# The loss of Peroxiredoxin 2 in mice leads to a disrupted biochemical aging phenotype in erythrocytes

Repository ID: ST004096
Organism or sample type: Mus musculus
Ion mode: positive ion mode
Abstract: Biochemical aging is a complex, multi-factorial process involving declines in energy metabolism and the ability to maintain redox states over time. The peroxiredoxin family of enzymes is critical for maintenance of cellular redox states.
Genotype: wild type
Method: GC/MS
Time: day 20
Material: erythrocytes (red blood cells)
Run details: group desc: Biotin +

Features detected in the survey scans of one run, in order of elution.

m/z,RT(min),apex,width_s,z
120.1,4.20,1.2e5,13,-
318.2,4.20,1.6e5,1,1
225.1,4.20,8.3e4,1,1
116.0,4.20,9.3e4,1,-
149.2,4.20,9.1e4,4,-
283.2,4.21,7.2e4,1,1
72.4,4.22,2.5e5,2,-
56.1,4.22,1.2e5,2,-
58.1,4.23,1.4e5,3,-
115.1,4.23,1.4e5,2,-
59.1,4.23,1.2e5,2,-
84.2,4.23,8.4e4,1,-
57.1,4.23,7.5e4,2,-
281.2,4.23,1.3e5,8,-
282.1,4.23,6.9e4,2,-
170.2,4.24,7.7e4,1,1
172.2,4.24,7.0e4,1,-
66.1,4.24,7.0e4,2,-
187.2,4.25,7.8e4,1,-
221.0,4.30,8.1e4,2,-
84.0,4.30,6.6e4,1,-
57.1,4.30,2.0e5,1,-
205.6,4.32,9.3e4,2,-
295.2,4.32,7.8e4,1,-
280.7,4.32,7.3e4,1,-
189.9,4.32,6.6e4,1,-
146.1,4.32,6.5e4,4,-
206.1,4.33,1.1e5,2,-
100.1,4.34,1.2e5,3,-
99.7,4.35,1.2e5,2,-
280.6,4.35,6.8e4,1,-
151.2,4.36,9.4e4,1,1
134.4,4.36,9.1e4,2,-
86.1,4.36,8.5e4,4,-
96.2,4.36,6.8e4,2,-
67.5,4.36,6.5e4,1,-
134.0,4.37,2.5e5,1,-
87.2,4.37,2.4e5,1,-
52.1,4.37,2.4e5,1,-
189.3,4.37,2.3e5,1,-
103.0,4.37,2.2e5,1,-
70.1,4.37,1.8e5,1,-
60.0,4.37,1.6e5,1,-
135.0,4.37,1.1e5,1,1
194.2,4.37,9.1e4,1,1
114.2,4.37,8.9e4,1,-
51.2,4.37,8.2e4,1,-
143.5,4.37,7.5e4,2,-
104.9,4.37,6.6e4,1,-
57.1,4.37,2.3e5,1,-
132.4,4.37,2.3e5,2,-
65.2,4.37,1.4e5,2,-
120.1,4.37,1.3e5,2,-
56.1,4.37,1.2e5,3,-
203.1,4.37,1.0e5,2,-
86.6,4.37,9.8e4,1,-
52.8,4.37,6.7e4,1,-
95.8,4.37,6.4e4,2,-
113.2,4.37,6.0e4,2,-
281.1,4.38,1.4e5,2,-
187.2,4.38,7.9e4,2,-
70.8,4.38,7.8e4,2,-
86.1,4.40,7.0e4,2,-
52.2,4.42,6.8e4,1,-
206.6,4.42,1.5e5,1,-
84.1,4.42,6.2e4,2,-
103.2,4.43,6.6e4,1,-
209.2,4.44,7.7e4,2,-
170.1,4.45,7.5e4,3,-
267.3,4.45,7.6e4,2,-
271.7,4.46,1.2e5,1,-
76.1,4.47,1.7e5,3,-
143.7,4.47,1.0e5,2,-
132.4,4.47,9.3e4,2,-
180.2,4.47,9.3e4,2,-
70.0,4.47,2.4e5,1,-
58.1,4.47,2.4e5,1,-
144.2,4.47,1.9e5,1,-
189.2,4.47,1.7e5,2,-
190.2,4.47,1.7e5,1,-
145.7,4.47,1.6e5,2,-
177.0,4.47,1.3e5,1,-
86.1,4.47,1.3e5,2,-
287.2,4.47,1.2e5,1,1
57.0,4.47,1.1e5,1,-
131.4,4.47,1.1e5,2,-
225.3,4.47,1.1e5,2,-
107.1,4.47,1.1e5,1,1
101.1,4.47,1.0e5,2,-
144.9,4.47,9.3e4,2,-
87.2,4.47,8.7e4,2,-
117.1,4.47,8.0e4,2,-
218.1,4.47,7.7e4,1,-
286.2,4.47,7.6e4,2,-
51.1,4.47,6.6e4,2,-
274.1,4.47,6.5e4,1,-
81.1,4.47,6.5e4,1,-
130.9,4.47,2.1e5,2,-
133.2,4.47,1.7e5,2,1
224.9,4.47,1.4e5,2,-
